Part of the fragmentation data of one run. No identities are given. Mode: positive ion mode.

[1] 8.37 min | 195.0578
83.0106 71
110.0275 200
123.0020 165
138.0283 999
139.0305 47
195.0583 262

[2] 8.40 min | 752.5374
86.0479 279
88.0638 324
90.0434 999
91.0488 61
94.0176 82
95.9977 183
551.3249 72
607.3901 77
608.3884 43
663.4556 47
685.4320 469
686.4382 256
687.4343 70

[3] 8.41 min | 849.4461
685.4363 999
686.4394 401
687.4421 100

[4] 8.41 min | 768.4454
110.0171 84
685.4361 999
686.4389 412
687.4436 100

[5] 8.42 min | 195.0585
68.9940 47
83.0102 110
108.9992 61
110.0278 223
111.0147 61
123.0022 168
138.0278 999
195.0596 350

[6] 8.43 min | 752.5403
72.0292 43
86.0484 317
88.0636 167
90.0437 999
91.0473 48
94.0192 93
95.9982 121
551.3276 79
607.3837 88
664.4705 45
685.4360 550
686.4413 269
687.4362 44

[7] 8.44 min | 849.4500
104.9489 44
186.9661 41
685.4388 999
686.4419 416
687.4433 105

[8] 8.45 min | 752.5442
72.0286 56
86.0486 332
87.0508 62
88.0649 275
89.0679 41
90.0438 999
91.0454 53
94.0169 50
95.9989 57
160.9874 43
495.2582 62
551.3245 52
607.3915 49
615.4933 67
663.4572 95
685.4367 531
686.4427 283

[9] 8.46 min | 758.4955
95.9987 211
98.0512 589
99.0536 41
100.0672 999
101.0706 44
607.3932 46
663.4561 46

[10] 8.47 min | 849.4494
104.9487 51
186.9673 58
685.4398 999
686.4418 461
687.4439 107

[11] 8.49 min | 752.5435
72.0292 67
86.0484 525
88.0641 273
90.0447 999
91.0492 48
94.0185 76
95.9988 198
120.9459 43
160.9846 79
495.2597 54
551.3226 82
607.3935 86
615.4965 95
663.4620 59
664.4680 43
685.4376 446
686.4442 275
687.4490 74

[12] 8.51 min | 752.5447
86.0488 251
88.0653 232
90.0444 999
91.0474 49
94.0202 54
95.9999 119
156.9545 81
495.2648 48
551.3282 44
607.4020 55
615.4998 99
663.4592 62
685.4392 428
686.4546 266
687.4497 70

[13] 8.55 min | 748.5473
72.0281 77
83.0113 62
86.0485 999
87.0493 57
88.0638 198
90.0447 703
134.9648 60
156.9540 300
160.9832 86
551.3327 110
552.3309 63
559.5178 60
663.4532 93
685.4368 326
686.4465 173
687.4386 92
688.4493 61
704.4397 112

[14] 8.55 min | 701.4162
195.0641 52
268.9895 59
301.1917 52
559.5129 76
615.5097 138
616.5008 441
617.5081 99
699.4614 130
699.5512 114
701.4161 999

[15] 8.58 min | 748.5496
72.0296 62
83.0126 116
86.0487 999
87.0519 77
88.0649 331
89.0679 51
90.0435 744
91.0485 47
156.9536 225
157.9561 62
339.1297 44
551.3245 65
607.3846 66
685.4388 368
686.4407 128
687.4570 58

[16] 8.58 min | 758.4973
95.9992 114
98.0512 518
100.0674 999
615.5021 59

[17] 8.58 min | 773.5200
110.0176 999
111.0219 56
114.0861 212
116.0659 61
685.4377 193
686.4388 84
687.4505 40
688.4499 82

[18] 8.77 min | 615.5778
104.9456 16
176.0302 18
186.9641 14
195.0675 13
209.9178 18
237.0853 19
325.1451 13
613.4610 14
613.5054 21
613.5594 48
615.5789 999

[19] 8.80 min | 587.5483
137.0210 20
156.9562 13
181.0530 14
323.1353 13
399.0503 16
497.2667 15
519.2515 13
562.9173 20
580.9363 15
585.5337 79
587.5475 999

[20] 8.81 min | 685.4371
685.4370 999

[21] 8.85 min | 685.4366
685.4368 999

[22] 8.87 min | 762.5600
95.9983 63
98.0511 209
100.0667 999
102.0829 49
685.4352 539
686.4374 123

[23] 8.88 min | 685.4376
685.4377 999

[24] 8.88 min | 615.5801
99.0071 8
175.0002 9
176.9810 9
184.8612 10
186.9629 17
205.0172 10
237.0179 9
251.1063 9
570.3400 7
612.9844 8
613.5574 23
615.5799 999

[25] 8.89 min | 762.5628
95.9982 55
98.0507 342
100.0667 999
101.0706 66
102.0838 82
685.4380 566
686.4438 85

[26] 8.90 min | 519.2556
104.9473 52
120.9493 22
134.9639 35
160.9795 20
162.0154 32
162.9654 27
186.9669 20
405.2212 20
461.3481 25
517.3803 34
519.2581 999

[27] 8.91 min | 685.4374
685.4371 999

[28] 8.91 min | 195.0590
83.0106 60
110.0284 246
123.0022 195
138.0292 999
139.0308 71
195.0586 351

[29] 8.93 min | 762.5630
95.9989 75
98.0508 193
100.0672 999
102.0836 76
685.4349 681
686.4397 173
760.5300 42

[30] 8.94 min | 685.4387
685.4384 999

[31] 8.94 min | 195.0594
83.0109 49
108.9979 51
110.0284 267
123.0028 134
138.0293 999
139.0309 59
195.0598 295

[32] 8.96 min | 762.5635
95.9979 114
98.0515 297
100.0674 999
101.0702 67
685.4382 672
686.4440 234

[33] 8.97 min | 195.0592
83.0112 65
107.0281 44
108.9996 64
110.0287 174
123.0021 162
138.0289 999
139.0320 59
195.0596 276

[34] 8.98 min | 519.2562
104.9487 54
160.9826 19
207.0728 19
389.2589 20
517.3655 39
519.2571 999

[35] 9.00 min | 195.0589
83.0115 109
110.0282 245
123.0013 178
138.0282 999
139.0294 51
195.0594 390

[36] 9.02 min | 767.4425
100.0672 40
101.0722 45
110.0177 55
685.4365 999
686.4372 405
687.4387 134

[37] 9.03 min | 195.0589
83.0111 48
110.0281 234
123.0028 93
138.0286 999
139.0322 74
195.0586 317

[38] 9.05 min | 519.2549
104.9486 52
107.9234 16
120.9460 26
132.9506 21
160.9823 28
176.9825 16
185.8616 15
186.9657 17
437.1662 23
517.3664 38
519.2537 999

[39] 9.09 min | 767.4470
186.9675 53
519.2584 62
685.4396 999
686.4412 460
687.4438 137
765.4058 61

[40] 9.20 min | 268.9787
104.9484 999
107.9238 75
184.8581 187
186.9644 130
267.0937 48

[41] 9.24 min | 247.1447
83.0120 97
104.9500 43
107.0172 65
107.9244 110
124.0466 999
125.0489 68
148.0518 284
149.0577 41
162.8740 53
165.0801 91
184.8573 120
189.0866 67
190.0572 43

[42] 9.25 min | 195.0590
83.0112 56
108.9973 67
110.0282 207
123.0028 131
138.0285 999
139.0322 65
195.0593 340

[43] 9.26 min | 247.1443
107.0171 104
124.0468 999
125.0506 82
148.0505 184
165.0803 98

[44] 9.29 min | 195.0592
83.0118 57
110.0285 253
123.0018 127
138.0288 999
139.0321 40
195.0589 280

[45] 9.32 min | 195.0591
83.0113 60
110.0284 231
123.0024 124
138.0288 999
139.0319 57
195.0596 328

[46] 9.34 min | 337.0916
104.9485 999
172.9504 102
175.0019 58
184.8578 82
186.9635 276
254.9629 47
337.0909 90

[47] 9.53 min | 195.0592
83.0115 63
110.0284 215
123.0023 139
132.9205 82
138.0287 999
139.0313 60
150.9338 89
195.0594 302

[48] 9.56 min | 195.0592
83.0115 67
110.0285 207
123.0026 124
132.9203 112
138.0288 999
139.0315 57
150.9339 117
195.0593 298

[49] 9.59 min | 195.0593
83.0115 56
90.9006 46
108.9962 42
110.0283 238
123.0026 144
132.9199 175
138.0290 999
139.0322 61
142.9177 42
150.9337 193
195.0594 298

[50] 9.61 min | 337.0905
98.9309 354
116.9446 248
134.9569 77
152.9764 84
216.9245 86
232.9400 89
244.8829 100
246.8860 153
248.8808 78
250.9518 91
252.9448 172
253.8808 107
256.9394 235
274.9548 459
288.8949 188
290.8905 82
292.9667 999
337.0908 137

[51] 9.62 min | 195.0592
72.8852 43
83.0113 64
90.9005 54
110.0285 207
123.0023 136
132.9199 204
138.0289 999
139.0318 57
142.9173 50
150.9335 250
195.0594 297

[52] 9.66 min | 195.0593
72.8854 42
83.0114 77
90.9008 58
110.0286 230
123.0026 130
132.9199 230
138.0289 999
139.0318 61
142.9171 59
150.9335 243
195.0593 307

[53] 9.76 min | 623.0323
289.9254 52
331.9397 81
351.9465 55
393.9598 160
413.9668 97
415.9646 124
455.9799 144
457.9745 62
475.9890 160
477.9811 294
478.9815 40
540.0024 870
541.0037 76
558.0138 263
623.0324 999

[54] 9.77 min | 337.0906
98.9304 441
101.9039 61
116.9456 319
134.9613 180
176.9056 83
194.9208 82
195.0569 150
210.9428 68
212.9293 91
216.9252 97
234.9376 143
250.9512 106
252.9512 194
256.9424 207
274.9559 276
292.9677 999
295.0647 91
337.0894 121

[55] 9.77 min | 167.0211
72.8857 250
109.0096 311
111.0120 487
115.9852 235
119.0202 265
119.9108 225
121.9768 247
122.0415 212
123.9745 999
124.0453 247
124.9906 287
136.0121 398
140.9139 256
141.9901 258
144.0007 428
148.0404 580
149.0478 514
153.0080 525

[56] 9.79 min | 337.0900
98.9311 443
101.9045 88
116.9449 332
134.9594 192
138.0271 90
160.9847 94
195.0600 329
208.9370 120
216.9562 106
228.9886 94
234.9404 104
250.9562 115
252.9465 193
256.9433 273
274.9549 520
292.9684 999
293.9699 122
337.0858 135

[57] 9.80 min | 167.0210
90.9004 333
107.9310 395
108.0103 411
111.0137 920
117.8947 280
120.0431 282
121.0364 456
123.9765 980
124.0459 430
131.9364 341
136.9915 289
138.0374 418
144.0013 492
144.9193 276
148.0414 717
149.0448 659
153.0064 999
165.0416 392

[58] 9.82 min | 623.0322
289.9238 54
331.9381 82
351.9458 64
353.9420 44
393.9597 190
413.9676 90
415.9631 90
455.9789 145
457.9736 64
475.9869 184
477.9816 306
540.0024 815
541.0049 82
558.0146 277
623.0310 999

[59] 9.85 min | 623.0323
289.9261 41
331.9388 59
351.9453 55
393.9587 171
413.9685 121
415.9648 114
455.9801 149
457.9758 49
475.9859 189
477.9827 332
540.0029 802
541.0035 70
558.0142 264
623.0323 999

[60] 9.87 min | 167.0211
95.0095 192
107.9316 230
109.0112 188
111.0125 833
118.9766 197
120.0417 295
121.0370 303
122.0430 267
123.0249 247
123.9746 999
124.9995 267
137.0658 191
139.9645 197
141.9892 199
148.0415 779
149.0475 585
153.0090 335
157.9787 214

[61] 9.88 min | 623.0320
289.9260 48
291.9197 39
331.9389 93
351.9489 50
353.9434 48
393.9591 154
413.9679 95
415.9624 102
455.9794 143
475.9885 215
477.9832 318
540.0029 818
541.0045 91
558.0150 269
623.0308 999

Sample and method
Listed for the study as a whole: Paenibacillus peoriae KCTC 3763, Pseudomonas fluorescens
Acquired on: impact HD
Extract: 50% methanol in water
Time: day 7
Material: ground coffee culture extract
Study: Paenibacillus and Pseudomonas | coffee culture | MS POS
